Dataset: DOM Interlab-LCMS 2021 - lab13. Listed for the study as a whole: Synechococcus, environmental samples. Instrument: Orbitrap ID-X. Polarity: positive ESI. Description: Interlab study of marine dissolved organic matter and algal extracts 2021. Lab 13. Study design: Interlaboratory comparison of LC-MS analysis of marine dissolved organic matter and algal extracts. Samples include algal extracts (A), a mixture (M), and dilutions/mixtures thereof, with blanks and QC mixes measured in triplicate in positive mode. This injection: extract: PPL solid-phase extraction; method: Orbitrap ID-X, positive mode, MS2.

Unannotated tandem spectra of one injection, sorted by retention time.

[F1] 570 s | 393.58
241.36 ... 55
255.39 ... 52
265.33 ... 97
273.42 ... 48
301.44 ... 69
315.47 ... 60
319.47 ... 46
327.48 ... 51
333.50 ... 54
343.49 ... 64
345.48 ... 47
359.54 ... 53
361.52 ... 69
377.53 ... 67
377.57 ... 88
393.54 ... 100
393.58 ... 100
393.67 ... 28

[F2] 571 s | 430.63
245.36 ... 48
263.35 ... 49
263.39 ... 48
291.41 ... 46
305.44 ... 70
323.43 ... 49
323.47 ... 64
333.46 ... 56
337.50 ... 58
351.49 ... 74
365.52 ... 83
373.53 ... 47
383.51 ... 72
383.55 ... 100
397.58 ... 48
401.56 ... 49

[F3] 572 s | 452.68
297.44 ... 35
315.47 ... 33
325.47 ... 31
343.49 ... 51
357.52 ... 68
361.52 ... 32
371.52 ... 32
375.55 ... 50
385.55 ... 49
403.54 ... 31
403.58 ... 100
417.60 ... 80
421.57 ... 31
421.60 ... 38
435.60 ... 32
435.63 ... 89
452.68 ... 35
452.71 ... 18

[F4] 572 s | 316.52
67.12 ... 12
81.15 ... 20
119.20 ... 18
121.18 ... 12
121.22 ... 14
139.21 ... 13
161.29 ... 13
185.32 ... 19
187.33 ... 16
203.34 ... 30
205.36 ... 15
221.37 ... 100
231.37 ... 18
249.40 ... 39
267.42 ... 55
299.48 ... 14

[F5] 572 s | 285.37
95.18 ... 3
107.16 ... 3
109.21 ... 3
137.23 ... 3
165.25 ... 4
193.28 ... 6
193.31 ... 7
195.25 ... 9
225.29 ... 3
225.34 ... 3
229.29 ... 9
240.47 ... 69
243.32 ... 100
244.32 ... 3
271.34 ... 52
285.37 ... 27
285.43 ... 3
285.57 ... 34

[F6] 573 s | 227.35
55.07 ... 13
79.13 ... 9
83.13 ... 8
85.11 ... 4
93.16 ... 15
95.18 ... 9
97.16 ... 10
107.19 ... 11
111.15 ... 11
121.22 ... 25
131.22 ... 8
133.23 ... 7
139.25 ... 32
149.24 ... 19
167.27 ... 100
177.27 ... 7
195.29 ... 20
213.32 ... 10

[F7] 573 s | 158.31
57.13 ... 26
102.19 ... 38
158.25 ... 1
158.31 ... 100

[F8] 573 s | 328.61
69.14 ... 7
81.15 ... 2
100.21 ... 15
114.24 ... 17
123.20 ... 2
128.27 ... 100
129.27 ... 6
182.33 ... 7
191.30 ... 2
214.39 ... 19
215.40 ... 2
237.35 ... 2
251.38 ... 3
279.40 ... 3
328.61 ... 8

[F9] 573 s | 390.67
81.15 ... 42
97.16 ... 37
109.17 ... 38
149.17 ... 60
263.39 ... 27
271.40 ... 27
291.48 ... 51
299.42 ... 25
305.51 ... 40
309.44 ... 26
313.45 ... 30
317.46 ... 34
323.54 ... 100
324.55 ... 25
331.48 ... 27
341.50 ... 38
359.51 ... 34

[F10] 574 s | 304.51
67.12 ... 16
81.15 ... 27
95.18 ... 30
107.19 ... 20
131.22 ... 19
149.24 ... 18
173.30 ... 100
191.33 ... 97
209.36 ... 30
219.36 ... 17
223.39 ... 83
237.38 ... 23
245.36 ... 22
269.44 ... 22
304.53 ... 20
304.57 ... 17

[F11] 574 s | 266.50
57.13 ... 16
59.11 ... 100
95.18 ... 13
107.16 ... 18
119.20 ... 16
147.23 ... 16
161.26 ... 15
165.25 ... 17
189.28 ... 15
193.31 ... 16
207.31 ... 21
207.34 ... 17
225.42 ... 44
234.34 ... 18
235.37 ... 22
266.44 ... 16

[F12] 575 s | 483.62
81.15 ... 9
89.13 ... 18
93.16 ... 16
95.18 ... 9
119.20 ... 12
121.22 ... 8
133.23 ... 11
141.21 ... 9
147.26 ... 13
289.50 ... 15
375.52 ... 9
407.57 ... 8
417.57 ... 8
435.60 ... 18
449.63 ... 8
449.66 ... 7
467.65 ... 10
483.62 ... 100

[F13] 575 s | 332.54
111.15 ... 47
123.20 ... 18
187.30 ... 26
205.33 ... 37
215.32 ... 20
223.35 ... 28
233.35 ... 40
251.38 ... 100
265.41 ... 24
273.38 ... 14
273.42 ... 15
283.43 ... 17
301.44 ... 14
332.59 ... 27
332.62 ... 15
332.65 ... 79

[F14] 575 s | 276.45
93.16 ... 3
95.18 ... 5
107.19 ... 6
111.15 ... 5
121.22 ... 13
131.22 ... 7
133.23 ... 3
139.25 ... 12
149.24 ... 20
167.27 ... 100
177.27 ... 9
181.30 ... 7
195.30 ... 40
209.32 ... 3
213.32 ... 37
227.35 ... 44

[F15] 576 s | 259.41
55.07 ... 5
79.13 ... 3
85.11 ... 2
93.16 ... 5
95.18 ... 5
97.16 ... 5
107.19 ... 10
111.15 ... 6
121.22 ... 18
131.22 ... 9
139.25 ... 19
149.24 ... 23
167.27 ... 100
177.27 ... 7
181.30 ... 7
195.30 ... 33
213.32 ... 20
227.35 ... 6

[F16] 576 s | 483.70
89.13 ... 22
93.16 ... 21
329.47 ... 18
357.49 ... 19
375.52 ... 30
389.55 ... 32
389.58 ... 17
403.54 ... 25
407.57 ... 27
417.57 ... 25
417.60 ... 23
435.60 ... 58
435.63 ... 29
449.63 ... 32
449.66 ... 24
467.65 ... 36
467.69 ... 21
483.62 ... 100

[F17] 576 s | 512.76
371.52 ... 29
385.55 ... 47
403.54 ... 33
403.57 ... 42
413.57 ... 35
417.57 ... 33
417.61 ... 41
431.60 ... 52
435.60 ... 35
435.63 ... 33
445.63 ... 67
463.62 ... 65
463.66 ... 100
464.66 ... 43
477.69 ... 68
477.72 ... 32
478.69 ... 30
495.71 ... 54

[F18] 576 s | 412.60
275.40 ... 43
285.39 ... 37
303.42 ... 55
317.45 ... 63
317.49 ... 37
321.45 ... 39
331.45 ... 37
335.48 ... 63
345.48 ... 47
345.51 ... 50
363.50 ... 100
363.54 ... 52
377.53 ... 46
377.57 ... 37
395.56 ... 73
395.60 ... 42

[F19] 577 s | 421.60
262.51 ... 100
283.41 ... 24
289.58 ... 28
301.44 ... 21
311.44 ... 22
329.46 ... 24
343.49 ... 28
371.52 ... 28
373.53 ... 26
387.56 ... 22
389.55 ... 31
403.58 ... 24
405.59 ... 33
421.57 ... 29
421.60 ... 88
421.64 ... 22
421.73 ... 12
421.75 ... 40

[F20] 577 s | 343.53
83.17 ... 41
99.08 ... 48
101.20 ... 27
121.22 ... 27
143.15 ... 43
163.24 ... 42
191.26 ... 36
207.31 ... 29
219.32 ... 30
233.35 ... 34
243.34 ... 100
267.39 ... 53
275.44 ... 29
295.41 ... 29
295.45 ... 31
343.49 ... 28
343.53 ... 45
343.57 ... 27

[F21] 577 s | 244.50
57.13 ... 30
62.12 ... 27
69.14 ... 7
71.16 ... 17
81.15 ... 7
83.17 ... 9
85.19 ... 8
93.16 ... 8
97.16 ... 5
107.19 ... 7
149.28 ... 15
166.32 ... 11
167.31 ... 8
194.35 ... 5
212.37 ... 44
244.51 ... 100

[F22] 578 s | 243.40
69.10 ... 5
81.15 ... 25
95.18 ... 29
105.17 ... 18
107.19 ... 17
119.20 ... 21
123.20 ... 24
133.23 ... 24
146.84 ... 5
147.26 ... 72
157.26 ... 20
165.29 ... 41
175.29 ... 45
193.31 ... 100
211.34 ... 16
229.37 ... 24
243.34 ... 14
243.38 ... 20

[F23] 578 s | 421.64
262.51 ... 70
269.38 ... 26
283.41 ... 29
289.58 ... 37
301.44 ... 23
311.44 ... 26
329.46 ... 38
343.49 ... 28
361.52 ... 27
371.52 ... 26
373.53 ... 32
387.56 ... 29
389.55 ... 37
404.68 ... 12
405.59 ... 41
421.60 ... 100
421.64 ... 36
421.75 ... 41

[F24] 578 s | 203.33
55.07 ... 7
55.11 ... 59
67.12 ... 4
69.14 ... 26
83.17 ... 100
93.16 ... 6
111.19 ... 46
121.18 ... 5
125.22 ... 6
139.21 ... 21
143.25 ... 13
157.24 ... 23
171.27 ... 10
173.54 ... 8
189.30 ... 49
203.31 ... 10
203.34 ... 9

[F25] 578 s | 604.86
95.14 ... 7
128.20 ... 8
169.25 ... 8
193.28 ... 7
244.51 ... 7
477.65 ... 8
491.64 ... 8
495.68 ... 7
505.67 ... 7
509.71 ... 7
523.70 ... 7
537.73 ... 6
555.76 ... 10
572.96 ... 34
573.97 ... 14
587.79 ... 7
604.84 ... 17
605.02 ... 100

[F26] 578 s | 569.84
383.53 ... 31
411.55 ... 29
429.58 ... 33
443.61 ... 46
457.64 ... 32
461.64 ... 47
471.63 ... 29
475.67 ... 48
489.66 ... 44
503.69 ... 58
503.73 ... 44
521.68 ... 43
521.72 ... 100
521.76 ... 41
535.75 ... 71
535.79 ... 49
553.78 ... 37
553.81 ... 29

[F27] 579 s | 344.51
107.19 ... 34
133.23 ... 37
167.27 ... 31
207.31 ... 31
217.34 ... 40
226.44 ... 54
235.37 ... 42
249.40 ... 100
267.39 ... 40
277.42 ... 67
281.45 ... 45
285.43 ... 33
295.45 ... 57
309.48 ... 82
327.50 ... 41
344.60 ... 34

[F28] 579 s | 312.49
81.15 ... 30
133.23 ... 26
147.26 ... 28
173.54 ... 37
175.29 ... 31
192.33 ... 100
203.31 ... 42
217.34 ... 32
220.35 ... 27
221.34 ... 33
235.37 ... 46
252.41 ... 59
263.39 ... 78
281.42 ... 38
295.45 ... 27
312.64 ... 100

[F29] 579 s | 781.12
142.30 ... 29
145.24 ... 10
146.85 ... 9
173.54 ... 10
173.55 ... 10
179.28 ... 8
244.51 ... 18
246.24 ... 9
288.58 ... 100
289.58 ... 13
312.19 ... 8
326.24 ... 9
328.61 ... 19
372.55 ... 9
453.30 ... 8
503.72 ... 8
676.03 ... 9
704.77 ... 8

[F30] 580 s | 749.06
142.30 ... 28
153.21 ... 12
173.55 ... 41
177.27 ... 12
179.28 ... 11
193.31 ... 12
205.29 ... 15
247.38 ... 13
278.41 ... 13
287.45 ... 12
288.58 ... 100
289.58 ... 13
328.61 ... 15
654.74 ... 12
662.33 ... 12
706.02 ... 11
732.03 ... 17
749.08 ... 18

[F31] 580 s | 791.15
109.17 ... 12
142.30 ... 15
146.84 ... 12
146.85 ... 13
146.86 ... 11
146.86 ... 11
173.54 ... 17
181.27 ... 13
212.64 ... 11
216.77 ... 12
288.58 ... 100
289.58 ... 23
314.85 ... 12
328.61 ... 12
333.73 ... 12
601.21 ... 13
739.02 ... 12
791.16 ... 20

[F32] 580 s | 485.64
81.15 ... 14
95.18 ... 17
107.19 ... 11
121.22 ... 16
277.49 ... 21
291.52 ... 19
359.50 ... 11
377.53 ... 11
391.56 ... 13
405.56 ... 13
419.59 ... 15
436.60 ... 11
437.58 ... 12
437.61 ... 30
451.64 ... 17
469.67 ... 12
485.64 ... 100
485.70 ... 9

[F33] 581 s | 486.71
299.42 ... 27
317.45 ... 25
331.48 ... 26
345.48 ... 29
359.51 ... 52
377.53 ... 37
387.53 ... 29
391.56 ... 39
405.56 ... 40
419.59 ... 52
419.62 ... 28
437.58 ... 35
437.61 ... 100
438.62 ... 27
451.64 ... 49
451.68 ... 30
469.67 ... 37
486.64 ... 49

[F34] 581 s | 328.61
69.14 ... 5
83.17 ... 3
109.21 ... 5
128.27 ... 2
142.30 ... 100
143.30 ... 6
144.21 ... 3
153.24 ... 2
154.28 ... 19
170.25 ... 5
186.33 ... 69
187.34 ... 5
328.61 ... 9

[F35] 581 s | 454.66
327.48 ... 38
345.48 ... 57
345.51 ... 42
359.50 ... 43
359.54 ... 56
363.50 ... 42
373.50 ... 39
373.53 ... 34
377.53 ... 64
387.53 ... 41
387.56 ... 59
405.56 ... 100
405.59 ... 67
419.59 ... 43
419.62 ... 60
437.61 ... 66
437.65 ... 70
454.80 ... 56

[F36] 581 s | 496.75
302.44 ... 66
369.54 ... 47
387.53 ... 63
401.56 ... 53
401.59 ... 62
415.55 ... 53
415.59 ... 47
419.59 ... 45
429.58 ... 53
429.62 ... 76
439.62 ... 53
447.61 ... 100
447.64 ... 98
461.67 ... 85
465.64 ... 47
479.67 ... 74
479.70 ... 81
496.64 ... 54

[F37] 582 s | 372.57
95.18 ... 43
173.54 ... 43
203.31 ... 34
217.34 ... 32
235.37 ... 41
245.36 ... 41
263.39 ... 42
277.42 ... 41
295.45 ... 55
305.44 ... 47
305.48 ... 37
323.47 ... 100
337.54 ... 36
341.42 ... 79
355.45 ... 91
355.53 ... 42
372.63 ... 69
372.66 ... 24

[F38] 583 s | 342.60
71.16 ... 53
99.18 ... 57
125.22 ... 33
139.25 ... 31
142.26 ... 100
156.29 ... 22
193.31 ... 23
196.33 ... 62
205.33 ... 23
225.37 ... 31
228.39 ... 63
233.35 ... 27
242.42 ... 23
293.43 ... 38
307.53 ... 31
342.60 ... 27

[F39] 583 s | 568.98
409.57 ... 6
441.59 ... 7
459.62 ... 6
473.65 ... 7
473.69 ... 6
487.68 ... 6
501.67 ... 6
501.71 ... 6
515.74 ... 6
519.70 ... 16
519.74 ... 9
533.77 ... 11
550.96 ... 21
551.76 ... 9
551.80 ... 6
551.96 ... 14
568.81 ... 5
568.99 ... 100

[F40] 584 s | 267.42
69.14 ... 20
81.15 ... 21
95.18 ... 23
100.21 ... 14
103.14 ... 9
109.21 ... 15
133.23 ... 17
147.26 ... 15
161.29 ... 15
165.29 ... 38
217.41 ... 24
225.42 ... 20
226.42 ... 100
231.37 ... 18
235.44 ... 19
249.40 ... 45
267.42 ... 34

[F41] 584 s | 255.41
55.07 ... 10
81.15 ... 25
83.13 ... 28
93.16 ... 22
95.18 ... 24
97.16 ... 22
107.19 ... 35
111.15 ... 38
149.28 ... 24
167.31 ... 100
177.30 ... 19
195.30 ... 21
195.33 ... 26
223.35 ... 35
237.38 ... 33
241.38 ... 19
255.41 ... 27

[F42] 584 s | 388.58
176.30 ... 40
191.30 ... 28
219.32 ... 48
233.35 ... 31
247.34 ... 49
247.38 ... 40
261.37 ... 40
279.40 ... 64
281.42 ... 59
289.43 ... 100
293.43 ... 41
307.42 ... 46
311.46 ... 46
321.49 ... 53
339.48 ... 91
353.51 ... 31
388.69 ... 27

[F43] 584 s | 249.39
59.11 ... 25
85.04 ... 50
103.07 ... 12
105.17 ... 11
119.20 ... 14
126.11 ... 22
133.23 ... 11
144.14 ... 17
147.23 ... 10
161.26 ... 13
175.25 ... 11
189.28 ... 27
189.31 ... 16
217.30 ... 11
231.37 ... 17
249.36 ... 12
249.40 ... 42
249.49 ... 100

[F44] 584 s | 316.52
137.20 ... 6
149.28 ... 11
161.29 ... 7
171.29 ... 6
185.32 ... 7
203.34 ... 17
213.34 ... 9
221.37 ... 22
231.37 ... 32
249.40 ... 89
250.40 ... 9
257.37 ... 6
266.41 ... 6
267.42 ... 100
268.43 ... 8
316.54 ... 16

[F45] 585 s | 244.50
57.13 ... 24
62.12 ... 24
71.16 ... 13
106.18 ... 7
120.21 ... 7
147.26 ... 12
148.27 ... 51
166.30 ... 32
173.55 ... 9
176.29 ... 16
193.31 ... 10
194.32 ... 81
212.35 ... 11
226.38 ... 15
230.37 ... 13
244.51 ... 100

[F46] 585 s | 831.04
103.14 ... 32
113.14 ... 100
114.14 ... 10
163.22 ... 5
173.54 ... 30
173.55 ... 21
173.56 ... 5
183.30 ... 5
225.42 ... 5
243.29 ... 45
244.29 ... 5
261.32 ... 8
288.58 ... 8
359.50 ... 5
391.48 ... 8
428.65 ... 5
566.02 ... 5
831.23 ... 12

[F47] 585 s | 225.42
55.07 ... 1
55.11 ... 7
57.09 ... 7
61.10 ... 12
81.15 ... 5
83.17 ... 12
100.21 ... 33
105.17 ... 6
119.20 ... 7
141.14 ... 1
143.26 ... 13
147.26 ... 22
165.29 ... 9
175.29 ... 6
193.31 ... 15
197.35 ... 12
225.37 ... 19
225.42 ... 100

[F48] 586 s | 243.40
57.13 ... 16
62.12 ... 14
71.16 ... 10
106.18 ... 7
120.21 ... 9
147.26 ... 13
148.27 ... 61
150.25 ... 7
165.29 ... 7
166.30 ... 35
176.29 ... 20
193.31 ... 11
194.32 ... 100
212.35 ... 15
226.38 ... 20
230.38 ... 16

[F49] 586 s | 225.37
55.11 ... 6
57.09 ... 8
61.10 ... 12
81.15 ... 5
83.17 ... 12
85.04 ... 1
100.21 ... 33
105.17 ... 6
118.10 ... 1
119.20 ... 7
143.26 ... 12
147.26 ... 20
165.29 ... 8
175.29 ... 6
193.31 ... 15
197.35 ... 12
225.37 ... 20
225.42 ... 100

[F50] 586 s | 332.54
111.15 ... 6
135.18 ... 5
149.24 ... 5
167.24 ... 8
187.30 ... 5
191.30 ... 24
205.33 ... 17
209.32 ... 7
223.35 ... 28
233.35 ... 30
251.38 ... 28
265.41 ... 100
266.41 ... 13
270.55 ... 5
283.43 ... 8
297.46 ... 10
332.65 ... 22

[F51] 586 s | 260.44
81.15 ... 4
105.17 ... 7
119.20 ... 6
123.24 ... 4
133.23 ... 3
147.26 ... 45
149.24 ... 3
165.29 ... 34
175.29 ... 15
193.31 ... 100
197.35 ... 7
211.34 ... 20
225.37 ... 29
229.37 ... 35
243.40 ... 21
260.50 ... 14

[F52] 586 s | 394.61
69.10 ... 5
219.32 ... 13
257.41 ... 13
259.39 ... 20
261.37 ... 26
285.43 ... 27
287.41 ... 40
303.46 ... 32
317.45 ... 13
317.49 ... 13
327.48 ... 14
345.51 ... 100
346.52 ... 15
359.54 ... 14
377.53 ... 14
377.57 ... 21
394.58 ... 13
394.69 ... 5

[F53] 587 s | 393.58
241.36 ... 13
259.39 ... 20
261.37 ... 29
285.43 ... 23
287.41 ... 48
301.44 ... 17
303.46 ... 28
315.47 ... 15
333.50 ... 13
345.51 ... 100
359.54 ... 13
361.52 ... 18
377.57 ... 22
393.54 ... 15
393.58 ... 46
393.61 ... 20
393.70 ... 6

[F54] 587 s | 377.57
69.10 ... 17
219.32 ... 32
239.34 ... 34
257.37 ... 35
259.39 ... 39
261.37 ... 32
285.39 ... 38
285.43 ... 60
287.41 ... 52
299.46 ... 43
303.46 ... 43
317.45 ... 43
345.48 ... 33
345.51 ... 100
361.52 ... 48
377.53 ... 68
377.57 ... 73

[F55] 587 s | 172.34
57.13 ... 10
60.10 ... 17
74.17 ... 3
116.22 ... 24
130.29 ... 19
172.34 ... 100

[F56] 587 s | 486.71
317.45 ... 35
331.48 ... 31
345.48 ... 36
359.51 ... 65
377.53 ... 51
387.53 ... 37
391.56 ... 48
405.56 ... 57
409.59 ... 34
419.59 ... 53
419.62 ... 39
437.58 ... 32
437.61 ... 95
438.62 ... 38
451.64 ... 50
451.68 ... 32
469.67 ... 39
486.64 ... 100

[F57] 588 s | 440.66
273.38 ... 34
315.44 ... 32
315.47 ... 35
333.46 ... 57
347.49 ... 36
347.53 ... 33
361.49 ... 41
365.52 ... 58
375.52 ... 34
375.55 ... 48
393.54 ... 100
393.58 ... 67
407.57 ... 43
407.61 ... 50
425.60 ... 62
425.64 ... 32

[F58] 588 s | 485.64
81.15 ... 11
95.18 ... 17
291.52 ... 13
293.54 ... 16
339.57 ... 11
359.50 ... 12
377.53 ... 10
391.56 ... 11
405.56 ... 12
409.59 ... 10
419.59 ... 16
436.60 ... 11
437.58 ... 11
437.61 ... 24
451.64 ... 14
469.67 ... 11
485.64 ... 100
485.70 ... 11

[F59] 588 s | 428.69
83.13 ... 19
95.14 ... 14
95.18 ... 12
109.17 ... 18
123.20 ... 12
139.25 ... 12
157.24 ... 21
165.25 ... 100
197.31 ... 86
214.36 ... 23
215.34 ... 15
254.43 ... 14
285.47 ... 13
317.53 ... 17
379.55 ... 17
392.63 ... 21
410.66 ... 8

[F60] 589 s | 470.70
303.42 ... 32
317.45 ... 33
331.45 ... 30
345.48 ... 49
345.51 ... 32
363.50 ... 51
373.53 ... 34
377.53 ... 41
391.53 ... 45
395.56 ... 36
405.56 ... 52
405.59 ... 57
423.58 ... 100
423.62 ... 51
437.61 ... 38
437.65 ... 41
455.64 ... 32
455.68 ... 22

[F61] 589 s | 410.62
181.30 ... 100
273.42 ... 38
301.44 ... 58
315.47 ... 41
319.47 ... 57
333.46 ... 37
333.50 ... 55
343.49 ... 47
347.49 ... 44
347.53 ... 44
361.49 ... 40
361.52 ... 91
375.55 ... 71
379.55 ... 41
393.54 ... 42
393.58 ... 83

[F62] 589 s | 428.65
83.13 ... 23
95.14 ... 18
109.17 ... 20
157.24 ... 22
165.25 ... 100
197.31 ... 80
214.36 ... 24
254.43 ... 15
285.47 ... 14
317.53 ... 17
333.50 ... 14
361.52 ... 18
379.55 ... 28
392.63 ... 22
393.58 ... 15
410.66 ... 7
411.61 ... 17

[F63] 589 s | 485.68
81.15 ... 15
95.18 ... 19
293.54 ... 16
359.50 ... 20
377.53 ... 20
387.53 ... 16
391.56 ... 18
405.56 ... 22
409.59 ... 14
419.58 ... 28
436.60 ... 13
437.58 ... 18
437.61 ... 54
451.64 ... 24
469.63 ... 14
469.67 ... 23
485.64 ... 100
485.70 ... 13

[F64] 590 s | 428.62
83.13 ... 26
95.18 ... 18
109.17 ... 23
157.24 ... 21
165.25 ... 100
197.31 ... 88
214.36 ... 22
301.44 ... 18
317.53 ... 16
333.50 ... 15
361.52 ... 21
379.51 ... 20
379.55 ... 38
392.63 ... 17
393.58 ... 24
411.61 ... 22

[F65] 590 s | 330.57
95.14 ... 4
95.18 ... 4
172.30 ... 6
173.31 ... 7
174.31 ... 4
203.31 ... 5
211.32 ... 4
221.34 ... 4
235.40 ... 8
263.39 ... 4
263.42 ... 28
264.43 ... 4
271.40 ... 6
281.42 ... 6
281.45 ... 11
330.57 ... 100

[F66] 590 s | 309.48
59.11 ... 77
119.20 ... 36
161.26 ... 37
175.29 ... 34
189.28 ... 36
189.31 ... 41
203.31 ... 31
217.30 ... 38
217.34 ... 46
231.37 ... 61
249.36 ... 34
249.40 ... 73
259.39 ... 31
277.42 ... 100
291.48 ... 35
309.48 ... 44

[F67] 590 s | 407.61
269.42 ... 30
315.44 ... 39
315.47 ... 35
329.46 ... 30
329.50 ... 39
331.48 ... 35
343.49 ... 31
347.49 ... 33
347.53 ... 69
357.52 ... 33
359.51 ... 34
375.52 ... 33
375.55 ... 40
391.56 ... 50
407.57 ... 100
407.61 ... 63

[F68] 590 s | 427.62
109.17 ... 29
165.25 ... 100
197.31 ... 72
259.39 ... 33
273.42 ... 32
301.44 ... 34
319.47 ... 39
333.50 ... 49
347.49 ... 36
351.49 ... 29
361.52 ... 56
378.54 ... 34
379.51 ... 44
379.55 ... 93
393.58 ... 43
411.61 ... 59

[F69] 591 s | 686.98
95.14 ... 9
107.19 ... 8
135.21 ... 9
141.19 ... 7
146.85 ... 8
153.21 ... 7
165.25 ... 9
172.30 ... 7
173.55 ... 7
179.28 ... 7
181.27 ... 7
288.58 ... 100
289.58 ... 18
509.72 ... 7
569.72 ... 7
669.96 ... 8
686.92 ... 8
687.04 ... 19

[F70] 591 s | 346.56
115.15 ... 48
177.27 ... 33
183.30 ... 24
201.33 ... 93
205.29 ... 42
219.36 ... 71
229.35 ... 53
233.38 ... 26
237.35 ... 58
247.38 ... 88
265.37 ... 74
265.41 ... 29
279.44 ... 100
287.41 ... 23
297.43 ... 36
315.47 ... 23
346.62 ... 71
346.65 ... 34

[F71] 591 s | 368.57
86.15 ... 48
217.30 ... 47
217.34 ... 41
231.33 ... 41
231.37 ... 43
259.39 ... 55
273.42 ... 74
277.42 ... 41
291.41 ... 40
291.45 ... 53
301.44 ... 66
305.48 ... 65
319.47 ... 94
333.50 ... 98
337.50 ... 52
351.53 ... 100

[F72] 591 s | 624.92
123.20 ... 18
173.54 ... 19
288.58 ... 64
417.75 ... 24
435.77 ... 100
465.65 ... 19
497.67 ... 20
515.70 ... 23
529.73 ... 21
529.77 ... 18
557.75 ... 27
557.79 ... 40
575.78 ... 29
575.82 ... 28
589.81 ... 30
589.85 ... 48
607.88 ... 24
624.85 ... 18

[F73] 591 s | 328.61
84.13 ... 4
95.18 ... 11
97.20 ... 6
123.20 ... 2
140.25 ... 27
142.23 ... 7
144.21 ... 5
170.25 ... 29
171.25 ... 3
172.30 ... 100
173.31 ... 6
328.61 ... 7

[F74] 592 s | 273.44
67.12 ... 17
79.13 ... 10
81.15 ... 10
85.15 ... 15
93.16 ... 5
111.15 ... 29
119.20 ... 6
121.22 ... 22
125.18 ... 32
135.25 ... 28
145.24 ... 23
163.27 ... 100
191.30 ... 17
195.33 ... 36
209.32 ... 31
241.38 ... 12
